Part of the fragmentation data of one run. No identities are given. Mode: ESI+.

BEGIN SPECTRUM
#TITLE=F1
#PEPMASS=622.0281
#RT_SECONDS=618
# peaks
{622.030, 100}
{540.005, 11}
{245.938, 11}
{393.967, 8}
{282.281, 7}
{558.011, 6}
{227.927, 6}
{250.915, 6}
{477.981, 5}
{161.120, 5}
END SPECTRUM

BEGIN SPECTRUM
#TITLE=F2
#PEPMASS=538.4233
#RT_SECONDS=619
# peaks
{538.423, 100}
{104.109, 52}
{184.075, 35}
{497.279, 25}
{536.411, 20}
{125.002, 10}
{185.077, 6}
{355.076, 6}
{105.108, 6}
{363.174, 5}
END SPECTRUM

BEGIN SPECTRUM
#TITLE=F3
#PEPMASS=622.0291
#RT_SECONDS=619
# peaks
{622.027, 100}
{540.006, 11}
{267.939, 6}
{558.024, 5}
{274.938, 5}
{455.986, 4}
{477.996, 4}
{475.993, 4}
{269.931, 4}
{351.959, 4}
END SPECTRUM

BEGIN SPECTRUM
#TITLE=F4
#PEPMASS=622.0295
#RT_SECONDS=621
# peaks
{622.027, 100}
{540.004, 11}
{246.920, 5}
{184.073, 5}
{269.935, 5}
{343.196, 5}
{267.943, 4}
{227.926, 4}
{338.342, 4}
{289.944, 4}
END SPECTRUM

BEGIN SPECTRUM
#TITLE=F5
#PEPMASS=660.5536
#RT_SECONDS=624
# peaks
{379.282, 100}
{380.286, 23}
{304.262, 10}
{305.265, 3}
{381.288, 3}
END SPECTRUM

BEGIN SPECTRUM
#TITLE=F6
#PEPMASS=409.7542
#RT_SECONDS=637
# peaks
{184.077, 100}
{341.180, 69}
{264.269, 68}
{345.203, 39}
{359.190, 31}
{337.211, 25}
{179.044, 24}
{125.004, 21}
{125.020, 21}
{189.008, 21}
END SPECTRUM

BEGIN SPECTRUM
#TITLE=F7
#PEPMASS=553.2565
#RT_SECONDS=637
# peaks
{553.255, 100}
{551.643, 17}
{478.327, 14}
{163.016, 13}
{184.072, 11}
{244.257, 11}
{380.284, 11}
{181.087, 11}
{285.012, 10}
{527.981, 10}
END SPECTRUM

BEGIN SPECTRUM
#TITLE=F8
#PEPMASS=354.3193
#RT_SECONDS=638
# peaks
{331.304, 100}
{184.073, 69}
{264.267, 42}
{313.294, 28}
{354.322, 27}
{332.304, 20}
{77.006, 18}
{117.075, 14}
{295.282, 12}
{75.026, 9}
END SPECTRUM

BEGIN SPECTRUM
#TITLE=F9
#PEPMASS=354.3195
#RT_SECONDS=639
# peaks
{331.302, 100}
{354.321, 54}
{184.072, 53}
{264.269, 28}
{147.086, 26}
{313.289, 22}
{127.094, 19}
{99.065, 18}
{332.306, 18}
{349.322, 12}
END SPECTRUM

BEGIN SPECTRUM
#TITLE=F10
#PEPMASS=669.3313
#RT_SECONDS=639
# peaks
{669.337, 100}
{369.183, 35}
{181.027, 25}
{613.258, 19}
{89.059, 14}
{314.124, 14}
{189.028, 13}
{283.108, 11}
{184.074, 10}
{227.050, 10}
END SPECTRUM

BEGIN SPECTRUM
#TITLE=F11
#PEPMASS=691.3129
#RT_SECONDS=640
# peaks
{691.315, 100}
{184.075, 24}
{689.560, 8}
{549.492, 7}
{181.026, 5}
{527.280, 4}
{346.040, 4}
{89.062, 3}
{333.049, 3}
{688.433, 3}
END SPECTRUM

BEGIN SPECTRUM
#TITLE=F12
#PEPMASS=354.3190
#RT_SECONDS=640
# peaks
{184.075, 100}
{331.302, 89}
{264.270, 27}
{354.323, 26}
{313.297, 22}
{77.005, 16}
{332.305, 16}
{113.081, 11}
{131.088, 10}
{86.094, 9}
END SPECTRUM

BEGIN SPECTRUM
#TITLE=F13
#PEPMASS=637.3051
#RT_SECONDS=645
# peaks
{637.306, 100}
{581.242, 51}
{393.086, 29}
{337.024, 24}
{525.180, 23}
{582.244, 17}
{147.118, 10}
{338.029, 8}
{163.015, 7}
{469.115, 5}
END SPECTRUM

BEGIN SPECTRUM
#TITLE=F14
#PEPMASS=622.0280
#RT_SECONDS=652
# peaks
{622.025, 100}
{540.005, 11}
{184.074, 10}
{478.002, 7}
{567.443, 7}
{287.946, 6}
{455.987, 6}
{269.940, 5}
{415.972, 5}
{247.931, 5}
END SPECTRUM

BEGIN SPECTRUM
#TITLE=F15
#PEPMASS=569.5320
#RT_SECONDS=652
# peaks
{569.536, 100}
{184.078, 14}
{523.308, 8}
{103.077, 8}
{480.358, 8}
{295.284, 8}
{133.085, 7}
{567.312, 7}
{406.732, 7}
{513.014, 7}
END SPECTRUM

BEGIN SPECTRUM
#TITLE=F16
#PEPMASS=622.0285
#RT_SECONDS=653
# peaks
{622.027, 100}
{540.003, 14}
{567.442, 10}
{184.073, 8}
{549.430, 6}
{263.196, 6}
{287.949, 5}
{247.929, 5}
{289.941, 5}
{558.005, 5}
END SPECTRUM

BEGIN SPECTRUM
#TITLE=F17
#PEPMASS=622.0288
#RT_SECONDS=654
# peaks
{622.031, 100}
{539.999, 11}
{289.946, 9}
{247.935, 8}
{184.077, 7}
{204.975, 7}
{477.988, 6}
{567.443, 6}
{125.001, 5}
{228.913, 5}
END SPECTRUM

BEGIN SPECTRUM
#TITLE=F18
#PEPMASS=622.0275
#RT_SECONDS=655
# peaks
{622.029, 100}
{184.076, 12}
{540.002, 9}
{287.950, 6}
{558.008, 5}
{103.080, 4}
{475.994, 4}
{252.932, 4}
{228.908, 4}
{104.110, 4}
END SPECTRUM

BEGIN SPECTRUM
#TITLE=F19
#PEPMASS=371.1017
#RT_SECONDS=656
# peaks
{285.009, 100}
{355.069, 79}
{268.983, 29}
{369.443, 28}
{250.967, 27}
{266.998, 26}
{268.006, 26}
{149.046, 19}
{356.073, 19}
{147.070, 18}
END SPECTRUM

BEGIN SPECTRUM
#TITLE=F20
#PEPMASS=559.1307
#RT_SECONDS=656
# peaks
{559.131, 100}
{373.104, 10}
{355.068, 7}
{371.095, 5}
{223.064, 5}
{227.043, 4}
{265.021, 3}
{375.074, 3}
{103.076, 3}
{299.058, 3}
END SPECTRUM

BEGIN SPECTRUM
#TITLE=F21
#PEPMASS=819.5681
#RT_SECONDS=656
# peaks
{184.074, 100}
{185.078, 11}
{819.563, 8}
{816.701, 8}
{815.694, 7}
{125.003, 3}
{86.098, 3}
{816.603, 2}
{816.565, 2}
{186.079, 2}
END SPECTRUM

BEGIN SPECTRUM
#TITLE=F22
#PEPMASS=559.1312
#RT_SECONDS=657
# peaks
{559.133, 100}
{373.107, 7}
{225.043, 6}
{184.080, 4}
{557.279, 4}
{556.354, 4}
{301.060, 4}
{161.137, 3}
{358.065, 3}
{371.105, 3}
END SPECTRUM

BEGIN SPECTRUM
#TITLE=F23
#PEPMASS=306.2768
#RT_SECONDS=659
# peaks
{306.277, 100}
{304.294, 3}
{175.149, 2}
{207.069, 2}
{79.058, 2}
{266.261, 2}
{137.095, 1}
{179.184, 1}
{260.110, 1}
{175.073, 1}
END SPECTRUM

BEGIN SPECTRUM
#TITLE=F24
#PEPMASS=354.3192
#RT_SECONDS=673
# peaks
{331.301, 100}
{184.073, 55}
{354.316, 52}
{332.303, 43}
{131.091, 39}
{352.291, 36}
{77.006, 32}
{349.313, 31}
{313.295, 29}
{99.064, 22}
END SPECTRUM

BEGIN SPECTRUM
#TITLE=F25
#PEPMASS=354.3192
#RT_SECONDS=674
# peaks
{331.304, 100}
{354.320, 36}
{184.075, 30}
{352.300, 26}
{332.308, 24}
{113.081, 24}
{313.295, 16}
{314.290, 16}
{117.073, 15}
{147.085, 13}
END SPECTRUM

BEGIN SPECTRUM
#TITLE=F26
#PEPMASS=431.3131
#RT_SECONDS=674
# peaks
{431.314, 100}
{184.070, 14}
{429.389, 10}
{429.188, 6}
{409.305, 5}
{361.185, 5}
{189.009, 4}
{185.021, 4}
{326.309, 4}
{257.080, 3}
END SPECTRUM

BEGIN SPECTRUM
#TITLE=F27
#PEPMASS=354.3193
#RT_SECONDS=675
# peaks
{331.303, 100}
{313.293, 48}
{354.315, 47}
{75.028, 26}
{131.091, 23}
{352.295, 23}
{77.007, 21}
{184.073, 20}
{349.312, 18}
{332.304, 18}
END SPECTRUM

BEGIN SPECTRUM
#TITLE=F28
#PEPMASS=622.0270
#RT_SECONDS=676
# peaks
{622.029, 100}
{310.313, 14}
{248.914, 8}
{227.928, 7}
{184.070, 7}
{455.992, 6}
{311.316, 5}
{290.934, 5}
{246.923, 4}
{245.937, 4}
END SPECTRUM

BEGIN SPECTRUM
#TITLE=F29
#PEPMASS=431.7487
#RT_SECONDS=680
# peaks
{184.073, 100}
{163.015, 41}
{86.097, 39}
{382.172, 21}
{124.999, 20}
{237.044, 20}
{189.006, 17}
{385.166, 15}
{229.044, 13}
{383.173, 12}
END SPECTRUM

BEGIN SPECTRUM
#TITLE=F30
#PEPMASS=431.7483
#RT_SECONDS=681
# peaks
{184.075, 100}
{86.099, 93}
{382.170, 41}
{419.252, 39}
{163.015, 32}
{169.017, 31}
{140.985, 28}
{191.000, 26}
{197.014, 24}
{142.979, 22}
END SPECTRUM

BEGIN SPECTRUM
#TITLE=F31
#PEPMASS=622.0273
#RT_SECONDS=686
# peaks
{622.030, 100}
{540.000, 11}
{184.072, 9}
{558.008, 8}
{393.967, 6}
{227.928, 6}
{331.950, 5}
{455.987, 5}
{186.964, 4}
{212.911, 4}
END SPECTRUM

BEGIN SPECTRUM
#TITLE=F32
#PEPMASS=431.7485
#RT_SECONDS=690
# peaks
{184.074, 100}
{163.015, 61}
{86.098, 48}
{382.167, 37}
{419.247, 29}
{165.022, 23}
{174.988, 23}
{140.985, 21}
{193.032, 20}
{136.994, 18}
END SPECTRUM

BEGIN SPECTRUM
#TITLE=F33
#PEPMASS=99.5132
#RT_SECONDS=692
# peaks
{97.010, 100}
{88.005, 66}
{98.008, 13}
{79.004, 10}
{79.998, 10}
{88.998, 3}
END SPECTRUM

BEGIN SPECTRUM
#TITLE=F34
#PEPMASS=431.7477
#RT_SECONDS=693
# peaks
{184.072, 100}
{163.016, 96}
{86.097, 85}
{382.169, 77}
{211.024, 48}
{168.983, 37}
{125.001, 34}
{169.014, 31}
{189.006, 30}
{315.091, 30}
END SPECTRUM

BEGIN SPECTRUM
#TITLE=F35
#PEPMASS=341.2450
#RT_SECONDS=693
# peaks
{341.244, 100}
{79.056, 10}
{338.337, 9}
{123.043, 9}
{97.102, 9}
{217.000, 8}
{183.118, 8}
{209.112, 8}
{214.219, 7}
{242.084, 7}
END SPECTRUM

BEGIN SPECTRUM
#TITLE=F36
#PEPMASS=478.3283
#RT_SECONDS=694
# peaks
{478.325, 100}
{184.071, 28}
{475.400, 21}
{161.101, 19}
{263.178, 19}
{252.181, 18}
{419.262, 17}
{315.019, 16}
{274.070, 16}
{378.164, 16}
END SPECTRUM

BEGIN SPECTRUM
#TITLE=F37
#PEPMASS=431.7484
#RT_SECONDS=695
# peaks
{184.074, 100}
{382.170, 35}
{215.019, 27}
{163.016, 25}
{189.010, 22}
{419.258, 20}
{191.004, 20}
{86.096, 16}
{223.026, 16}
{211.023, 16}
END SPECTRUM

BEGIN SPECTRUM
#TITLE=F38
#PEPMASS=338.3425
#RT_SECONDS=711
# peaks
{338.346, 100}
{321.321, 18}
{81.072, 10}
{95.084, 9}
{100.076, 8}
{184.074, 8}
{123.118, 7}
{111.119, 6}
{254.251, 6}
{83.085, 6}
END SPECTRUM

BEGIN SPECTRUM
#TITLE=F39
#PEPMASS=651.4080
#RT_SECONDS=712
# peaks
{651.407, 100}
{649.394, 10}
{595.348, 6}
{596.344, 4}
{184.070, 3}
{89.061, 2}
{264.272, 2}
{648.388, 1}
{371.264, 1}
{647.673, 1}
END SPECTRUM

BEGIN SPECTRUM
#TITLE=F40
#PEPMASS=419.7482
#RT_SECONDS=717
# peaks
{184.074, 100}
{86.097, 58}
{361.165, 46}
{163.015, 46}
{125.000, 31}
{358.170, 23}
{193.053, 19}
{140.989, 17}
{223.029, 17}
{181.025, 15}
END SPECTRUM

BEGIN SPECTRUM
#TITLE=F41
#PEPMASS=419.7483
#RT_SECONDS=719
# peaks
{184.074, 100}
{86.097, 59}
{125.000, 53}
{163.016, 42}
{223.027, 39}
{361.163, 36}
{363.165, 33}
{181.026, 29}
{229.035, 28}
{191.012, 24}
END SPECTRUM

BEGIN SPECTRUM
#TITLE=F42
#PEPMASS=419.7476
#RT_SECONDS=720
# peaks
{184.073, 100}
{86.097, 34}
{163.016, 32}
{361.169, 26}
{229.033, 17}
{125.003, 12}
{174.993, 12}
{191.012, 12}
{179.037, 11}
{140.986, 11}
END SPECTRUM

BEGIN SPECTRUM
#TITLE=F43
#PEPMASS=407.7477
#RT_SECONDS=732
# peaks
{337.167, 100}
{184.075, 79}
{86.098, 76}
{163.015, 50}
{339.163, 36}
{189.006, 32}
{125.000, 30}
{407.746, 29}
{181.048, 22}
{334.169, 21}
END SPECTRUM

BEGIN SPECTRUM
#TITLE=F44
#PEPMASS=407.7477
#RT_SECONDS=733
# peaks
{337.166, 100}
{184.075, 81}
{86.098, 60}
{163.017, 51}
{339.167, 43}
{174.991, 30}
{125.000, 28}
{189.006, 28}
{239.059, 25}
{338.171, 25}
END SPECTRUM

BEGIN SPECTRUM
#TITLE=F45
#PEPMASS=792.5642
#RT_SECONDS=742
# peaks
{184.074, 100}
{651.529, 20}
{185.079, 9}
{652.540, 9}
{125.001, 8}
{502.328, 5}
{653.538, 5}
{790.571, 4}
{86.097, 3}
{478.328, 3}
END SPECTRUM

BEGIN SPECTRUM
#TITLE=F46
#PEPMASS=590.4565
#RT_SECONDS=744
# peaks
{590.457, 100}
{308.127, 34}
{294.115, 26}
{587.549, 19}
{295.121, 12}
{378.207, 10}
{309.135, 9}
{322.142, 9}
{293.106, 9}
{350.175, 9}
END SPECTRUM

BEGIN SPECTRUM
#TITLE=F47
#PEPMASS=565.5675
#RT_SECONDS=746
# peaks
{565.567, 100}
{310.310, 97}
{282.278, 74}
{311.310, 28}
{327.342, 26}
{283.283, 22}
{281.294, 22}
{309.332, 20}
{299.305, 15}
{284.287, 6}
END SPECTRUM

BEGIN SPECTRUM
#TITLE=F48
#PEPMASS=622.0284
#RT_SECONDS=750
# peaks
{622.028, 100}
{264.268, 25}
{540.008, 11}
{605.615, 11}
{604.601, 9}
{558.025, 9}
{455.986, 7}
{619.420, 7}
{265.273, 6}
{190.985, 5}
END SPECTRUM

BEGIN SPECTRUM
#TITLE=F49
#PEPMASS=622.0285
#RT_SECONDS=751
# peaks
{622.028, 100}
{264.269, 29}
{540.004, 11}
{604.599, 9}
{184.079, 6}
{619.413, 6}
{619.503, 5}
{541.008, 4}
{311.947, 4}
{476.013, 3}
END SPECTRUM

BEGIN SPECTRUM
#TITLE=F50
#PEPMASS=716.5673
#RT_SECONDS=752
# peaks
{184.074, 100}
{264.269, 95}
{698.560, 35}
{536.505, 27}
{518.485, 17}
{252.268, 16}
{699.560, 16}
{537.500, 13}
{265.275, 10}
{519.495, 7}
END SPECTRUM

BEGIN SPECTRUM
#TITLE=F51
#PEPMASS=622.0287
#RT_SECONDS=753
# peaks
{622.027, 100}
{264.271, 19}
{604.604, 15}
{605.606, 13}
{540.008, 11}
{265.272, 8}
{282.286, 6}
{618.495, 6}
{586.598, 5}
{407.241, 5}
END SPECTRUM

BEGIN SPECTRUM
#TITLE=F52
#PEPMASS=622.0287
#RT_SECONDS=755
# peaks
{622.029, 100}
{264.267, 63}
{604.603, 37}
{265.274, 16}
{605.610, 12}
{586.591, 10}
{184.076, 8}
{540.009, 6}
{619.413, 5}
{393.977, 5}
END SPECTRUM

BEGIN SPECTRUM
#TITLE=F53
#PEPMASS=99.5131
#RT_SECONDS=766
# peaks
{97.010, 100}
{88.004, 71}
{98.010, 54}
{89.003, 31}
{84.004, 14}
{78.997, 14}
{84.119, 5}
END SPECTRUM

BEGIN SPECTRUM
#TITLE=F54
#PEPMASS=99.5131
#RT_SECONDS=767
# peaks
{97.011, 100}
{88.005, 59}
{89.004, 40}
{78.999, 29}
{98.005, 25}
{79.998, 16}
{96.959, 15}
{83.997, 14}
END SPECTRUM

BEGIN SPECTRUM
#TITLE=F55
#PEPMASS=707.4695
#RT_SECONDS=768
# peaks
{707.468, 100}
{184.074, 45}
{705.455, 13}
{651.408, 8}
{593.334, 6}
{595.354, 6}
{124.999, 5}
{705.573, 5}
{185.079, 4}
{704.585, 3}
END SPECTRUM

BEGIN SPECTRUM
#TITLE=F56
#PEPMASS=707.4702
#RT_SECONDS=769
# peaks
{707.472, 100}
{184.074, 20}
{705.462, 11}
{595.348, 6}
{704.570, 4}
{652.411, 3}
{664.078, 2}
{540.287, 2}
{116.119, 2}
{124.996, 2}
END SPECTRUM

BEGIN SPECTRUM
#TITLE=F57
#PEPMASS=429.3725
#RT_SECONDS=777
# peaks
{429.372, 100}
{165.092, 47}
{163.112, 9}
{205.122, 7}
{177.091, 6}
{191.109, 5}
{149.097, 5}
{166.094, 5}
{219.139, 4}
{233.154, 3}
END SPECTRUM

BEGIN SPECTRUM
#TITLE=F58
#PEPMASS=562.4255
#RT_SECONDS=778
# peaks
{562.423, 100}
{308.130, 25}
{294.111, 14}
{559.519, 13}
{309.134, 11}
{378.210, 10}
{406.237, 9}
{392.226, 8}
{295.118, 7}
{434.269, 6}
END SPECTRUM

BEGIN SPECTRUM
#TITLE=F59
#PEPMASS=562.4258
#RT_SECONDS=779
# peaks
{562.423, 100}
{294.113, 55}
{559.523, 48}
{560.517, 26}
{560.379, 24}
{282.277, 23}
{308.129, 19}
{295.116, 15}
{392.232, 12}
{546.386, 10}
END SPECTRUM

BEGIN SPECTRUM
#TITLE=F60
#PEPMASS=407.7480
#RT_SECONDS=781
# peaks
{337.166, 100}
{184.077, 67}
{163.018, 42}
{407.747, 34}
{125.000, 34}
{225.043, 32}
{405.258, 30}
{339.169, 30}
{338.170, 29}
{169.016, 21}
END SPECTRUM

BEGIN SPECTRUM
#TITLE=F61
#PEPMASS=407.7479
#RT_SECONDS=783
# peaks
{337.167, 100}
{184.074, 78}
{125.000, 50}
{86.098, 32}
{189.006, 30}
{339.163, 28}
{407.747, 26}
{163.017, 23}
{225.041, 22}
{167.039, 21}
END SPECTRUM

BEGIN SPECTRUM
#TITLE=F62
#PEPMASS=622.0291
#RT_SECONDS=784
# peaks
{622.029, 100}
{540.011, 10}
{619.407, 8}
{243.942, 8}
{184.073, 7}
{558.013, 6}
{266.930, 6}
{541.012, 6}
{269.935, 5}
{245.936, 5}
END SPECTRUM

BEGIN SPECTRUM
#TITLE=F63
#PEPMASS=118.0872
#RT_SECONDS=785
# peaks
{118.087, 100}
{76.932, 11}
{94.943, 3}
{104.938, 2}
{96.946, 1}
{114.951, 1}
{115.967, 1}
END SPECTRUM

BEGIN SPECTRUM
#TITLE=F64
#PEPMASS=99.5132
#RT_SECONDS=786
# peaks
{97.010, 100}
{88.006, 82}
{89.002, 30}
{98.006, 29}
{79.001, 29}
{79.999, 4}
{92.950, 4}
{83.999, 3}
{94.003, 3}
{81.085, 3}
END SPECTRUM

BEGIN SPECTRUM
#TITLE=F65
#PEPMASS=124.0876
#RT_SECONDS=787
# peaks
{124.087, 100}
{115.965, 48}
{116.972, 23}
{84.950, 5}
{98.962, 3}
END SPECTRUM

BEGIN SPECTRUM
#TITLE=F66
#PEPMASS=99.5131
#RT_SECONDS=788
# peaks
{97.011, 100}
{88.005, 85}
{98.007, 54}
{89.002, 38}
{78.997, 15}
{79.996, 8}
{83.997, 7}
{93.999, 5}
{88.944, 3}
{93.003, 3}
END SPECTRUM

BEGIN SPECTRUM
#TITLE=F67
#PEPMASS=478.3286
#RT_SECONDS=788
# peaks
{478.328, 100}
{476.320, 39}
{86.099, 32}
{203.025, 29}
{350.845, 28}
{476.219, 28}
{157.094, 27}
{199.004, 26}
{419.264, 26}
{459.245, 25}
END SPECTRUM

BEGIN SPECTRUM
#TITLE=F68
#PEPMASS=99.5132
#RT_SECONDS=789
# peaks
{97.011, 100}
{88.005, 70}
{98.008, 45}
{89.001, 19}
{78.999, 15}
{83.999, 11}
{79.995, 6}
{97.116, 5}
{90.000, 4}
{92.948, 2}
END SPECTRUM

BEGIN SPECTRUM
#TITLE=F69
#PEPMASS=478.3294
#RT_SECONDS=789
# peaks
{478.324, 100}
{163.016, 27}
{123.046, 23}
{329.003, 22}
{86.094, 21}
{351.182, 20}
{149.011, 18}
{239.234, 17}
{416.204, 17}
{82.076, 16}
END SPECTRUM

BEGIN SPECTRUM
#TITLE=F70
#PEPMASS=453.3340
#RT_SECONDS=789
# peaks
{453.333, 100}
{187.036, 67}
{188.042, 4}
{205.047, 4}
{86.096, 3}
{184.071, 3}
{337.171, 3}
{410.715, 2}
{185.012, 2}
{211.026, 2}
END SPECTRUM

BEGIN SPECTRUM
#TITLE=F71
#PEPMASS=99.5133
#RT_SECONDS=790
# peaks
{97.010, 100}
{88.005, 52}
{98.008, 33}
{89.002, 19}
{79.000, 15}
{79.997, 5}
{83.997, 5}
{95.013, 3}
{91.008, 3}
{92.947, 3}
END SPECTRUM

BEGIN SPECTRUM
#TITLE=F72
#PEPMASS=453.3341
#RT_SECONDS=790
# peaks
{453.331, 100}
{187.037, 73}
{205.048, 7}
{184.074, 6}
{188.041, 6}
{337.168, 3}
{91.055, 3}
{421.756, 2}
{155.015, 2}
{149.142, 2}
END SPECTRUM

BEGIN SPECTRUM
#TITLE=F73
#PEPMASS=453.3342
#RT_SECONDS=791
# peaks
{453.333, 100}
{187.037, 69}
{205.044, 4}
{184.070, 3}
{188.036, 3}
{370.681, 2}
{337.167, 2}
{228.060, 2}
{354.145, 2}
{422.267, 2}
END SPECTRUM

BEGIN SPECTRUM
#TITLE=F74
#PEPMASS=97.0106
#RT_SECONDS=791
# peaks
{97.010, 100}
{88.006, 44}
END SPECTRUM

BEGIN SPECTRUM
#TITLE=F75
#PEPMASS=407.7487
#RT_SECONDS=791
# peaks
{337.169, 100}
{184.074, 65}
{163.017, 50}
{86.097, 48}
{189.007, 35}
{339.166, 34}
{407.750, 26}
{334.171, 25}
{203.022, 24}
{170.996, 22}
END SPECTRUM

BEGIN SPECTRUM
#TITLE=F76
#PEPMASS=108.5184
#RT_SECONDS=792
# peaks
{98.014, 100}
{88.003, 20}
{80.945, 11}
{94.000, 9}
{107.006, 9}
{97.008, 9}
END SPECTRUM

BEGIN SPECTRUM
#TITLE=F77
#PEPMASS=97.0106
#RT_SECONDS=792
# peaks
{97.011, 100}
{88.004, 37}
{85.005, 11}
END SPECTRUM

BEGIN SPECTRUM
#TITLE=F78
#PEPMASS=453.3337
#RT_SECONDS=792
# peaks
{453.335, 100}
{187.038, 63}
{205.048, 6}
{188.045, 5}
{167.009, 3}
{184.077, 3}
{337.162, 3}
{339.170, 2}
{436.292, 2}
{273.007, 2}
END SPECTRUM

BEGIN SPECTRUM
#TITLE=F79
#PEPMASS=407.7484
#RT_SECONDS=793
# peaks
{337.167, 100}
{86.097, 57}
{184.073, 39}
{163.016, 37}
{334.166, 28}
{339.163, 21}
{189.007, 20}
{125.000, 19}
{407.747, 19}
{181.026, 18}
END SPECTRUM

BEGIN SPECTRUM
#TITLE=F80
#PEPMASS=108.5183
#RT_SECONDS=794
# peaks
{98.014, 100}
{97.013, 55}
{88.006, 16}
{89.001, 14}
{85.008, 13}
{103.018, 13}
{80.934, 12}
{96.013, 11}
{107.013, 11}
{87.007, 9}
END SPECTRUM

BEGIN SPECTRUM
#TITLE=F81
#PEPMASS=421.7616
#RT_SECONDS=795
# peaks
{337.166, 100}
{184.074, 79}
{125.001, 50}
{86.098, 39}
{339.169, 30}
{334.165, 23}
{225.043, 23}
{140.986, 20}
{163.015, 20}
{421.759, 19}
END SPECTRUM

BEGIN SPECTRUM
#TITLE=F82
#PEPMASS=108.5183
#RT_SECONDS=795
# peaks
{98.014, 100}
{97.010, 35}
{87.006, 17}
{98.115, 13}
{105.986, 13}
{106.014, 12}
{88.007, 11}
{78.999, 10}
{80.942, 6}
{103.950, 6}
END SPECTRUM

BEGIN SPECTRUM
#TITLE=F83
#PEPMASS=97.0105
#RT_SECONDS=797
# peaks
{97.011, 100}
{88.005, 62}
{79.000, 23}
{89.003, 9}
{84.000, 6}
{94.013, 6}
{84.927, 5}
{93.005, 5}
{95.000, 4}
END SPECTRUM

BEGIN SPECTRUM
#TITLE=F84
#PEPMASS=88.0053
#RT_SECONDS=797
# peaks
{76.934, 100}
{84.006, 100}
{88.009, 94}
{84.946, 80}
{74.996, 43}
END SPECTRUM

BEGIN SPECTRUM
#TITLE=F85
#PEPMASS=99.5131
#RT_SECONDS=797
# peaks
{97.011, 100}
{88.005, 71}
{98.008, 53}
{89.003, 28}
{79.000, 16}
{79.997, 8}
{83.997, 7}
{96.013, 2}
{97.092, 1}
{97.947, 1}
END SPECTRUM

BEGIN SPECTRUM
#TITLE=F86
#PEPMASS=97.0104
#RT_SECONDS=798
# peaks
{97.010, 100}
{88.005, 28}
{85.008, 4}
{84.997, 4}
{83.940, 3}
{94.004, 3}
{92.948, 2}
END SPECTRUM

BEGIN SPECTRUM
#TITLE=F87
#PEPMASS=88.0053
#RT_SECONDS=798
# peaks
{85.007, 100}
{83.996, 67}
{77.946, 45}
END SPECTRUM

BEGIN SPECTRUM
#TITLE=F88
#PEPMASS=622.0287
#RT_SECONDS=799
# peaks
{622.029, 100}
{245.937, 10}
{289.944, 6}
{269.936, 5}
{477.984, 5}
{290.926, 5}
{540.008, 4}
{210.917, 4}
{248.915, 4}
{331.956, 4}
END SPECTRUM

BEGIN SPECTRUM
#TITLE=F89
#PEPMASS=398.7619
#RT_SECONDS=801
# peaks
{337.205, 100}
{319.192, 51}
{338.209, 27}
{86.098, 21}
{339.218, 21}
{355.221, 16}
{163.013, 14}
{367.197, 13}
{124.999, 12}
{181.024, 10}
END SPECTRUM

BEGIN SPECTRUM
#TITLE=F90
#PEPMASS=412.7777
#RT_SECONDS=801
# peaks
{337.205, 100}
{319.193, 38}
{338.208, 23}
{355.217, 14}
{345.214, 13}
{86.099, 10}
{359.246, 10}
{339.216, 9}
{180.960, 8}
{412.777, 7}
END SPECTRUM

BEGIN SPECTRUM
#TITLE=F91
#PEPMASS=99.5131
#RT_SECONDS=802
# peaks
{97.011, 100}
{87.005, 71}
{88.005, 60}
{98.008, 54}
{96.011, 47}
{79.001, 25}
{89.004, 17}
{78.000, 14}
{77.928, 6}
{79.017, 5}
END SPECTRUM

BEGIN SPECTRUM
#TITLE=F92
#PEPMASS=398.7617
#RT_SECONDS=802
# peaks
{337.205, 100}
{319.194, 41}
{338.211, 21}
{355.215, 18}
{331.213, 14}
{398.758, 13}
{86.097, 11}
{125.000, 8}
{184.074, 8}
{163.018, 8}
END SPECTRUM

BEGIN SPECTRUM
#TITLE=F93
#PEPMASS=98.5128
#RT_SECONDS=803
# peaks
{87.005, 100}
{97.011, 86}
{96.010, 80}
{88.004, 67}
{79.000, 21}
{77.999, 20}
{86.008, 7}
{93.002, 5}
{95.012, 5}
{89.999, 3}
END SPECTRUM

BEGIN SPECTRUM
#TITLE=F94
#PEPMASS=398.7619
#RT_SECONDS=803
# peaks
{337.204, 100}
{319.193, 32}
{338.208, 24}
{86.098, 22}
{163.015, 16}
{398.762, 12}
{355.213, 11}
{331.217, 11}
{313.200, 8}
{110.975, 6}
END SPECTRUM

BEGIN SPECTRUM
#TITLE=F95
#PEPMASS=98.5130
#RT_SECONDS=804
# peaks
{87.005, 100}
{96.010, 85}
{97.011, 53}
{88.006, 32}
{78.000, 29}
{82.996, 7}
{95.015, 7}
{90.948, 5}
{78.070, 3}
{92.998, 3}
END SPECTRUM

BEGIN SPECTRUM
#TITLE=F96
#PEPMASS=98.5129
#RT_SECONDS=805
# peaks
{87.005, 100}
{96.010, 67}
{97.011, 32}
{77.999, 27}
{88.005, 15}
{86.007, 4}
{95.015, 3}
{82.994, 3}
{90.012, 2}
{87.029, 1}
END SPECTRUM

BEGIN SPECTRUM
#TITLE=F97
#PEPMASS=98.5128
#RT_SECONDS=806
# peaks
{96.010, 100}
{87.005, 100}
{97.011, 21}
{88.005, 14}
{77.999, 12}
{88.023, 8}
{86.008, 7}
{79.000, 6}
{79.018, 4}
{89.003, 3}
END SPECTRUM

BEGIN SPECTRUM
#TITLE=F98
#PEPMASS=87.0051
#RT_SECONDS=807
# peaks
{87.005, 100}
{77.001, 26}
{84.017, 14}
END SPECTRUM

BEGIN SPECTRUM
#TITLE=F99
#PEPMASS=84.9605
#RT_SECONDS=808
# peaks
{84.961, 100}
{78.512, 6}
{81.566, 5}
{81.658, 3}
END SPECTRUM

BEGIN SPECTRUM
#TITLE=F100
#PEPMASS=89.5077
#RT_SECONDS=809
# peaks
{87.005, 100}
{78.000, 20}
{88.005, 4}
{82.998, 3}
{86.008, 3}
END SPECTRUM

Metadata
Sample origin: Mus musculus
MS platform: maXis 4G
Preparation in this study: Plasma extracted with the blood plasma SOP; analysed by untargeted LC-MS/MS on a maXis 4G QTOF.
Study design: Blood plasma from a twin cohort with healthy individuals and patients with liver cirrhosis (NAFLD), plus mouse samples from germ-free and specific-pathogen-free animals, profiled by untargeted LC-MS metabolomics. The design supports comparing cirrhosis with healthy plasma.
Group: germ-free mouse
Title: Nobel twin study blood plasma
Tags: blood, serum, twins, NAFLD, Cirrhosis
Repository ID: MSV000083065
